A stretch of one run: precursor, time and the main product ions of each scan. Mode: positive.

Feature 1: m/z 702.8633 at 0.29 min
90.9768   1000, 158.9646   560, 226.9520   995, 294.9410   47, 362.9273   232

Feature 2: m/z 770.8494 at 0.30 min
82.9832   88, 82.9895   122, 82.9939   135, 90.9768   1000, 145.0343   56, 158.9644   663, 226.9519   986, 266.2235   57, 310.7181   65, 315.2655   58, 324.8544   52, 334.7035   57, 362.9287   248, 400.2253   55, 614.4493   57

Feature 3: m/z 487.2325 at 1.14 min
162.0443   124, 172.0644   77, 190.0756   265, 198.0433   150, 208.0872   56, 216.0549   818, 234.0655   1000, 239.0711   80, 244.0510   52, 262.0615   72, 286.0969   417, 304.1073   239, 441.2307   49

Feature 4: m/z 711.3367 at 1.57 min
82.0789   53, 82.0873   109, 82.0919   110, 82.0960   86, 90.8981   43, 94.9893   40, 202.0843   45, 205.0758   62, 260.0352   56, 367.1639   1000

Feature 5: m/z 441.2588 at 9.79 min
57.0517   42, 66.9694   38, 77.9692   50, 116.9923   83, 159.0405   49, 245.1129   267, 259.1284   244, 287.1614   71, 313.9781   49, 340.1646   207, 341.1718   223, 371.1402   54, 437.0044   61, 441.2598   1000

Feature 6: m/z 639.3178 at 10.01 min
421.2411   81, 437.2006   72, 451.2169   97, 495.2799   44, 503.2454   147, 521.2587   109, 539.2647   208, 565.2505   49, 595.3296   1000, 639.3204   276

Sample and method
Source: Cyanobacteria
Instrument: Q Exactive
Preparation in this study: Crude extract and SPE fractions of cyanobacterium; C18 Kinetex 100 x 2.1 mm 1.6 um column; Q Exactive positive mode data-dependent MS2 with varying top-N; 5 uL injection.
Sample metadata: method: Q Exactive positive, data-dependent top 6
Title: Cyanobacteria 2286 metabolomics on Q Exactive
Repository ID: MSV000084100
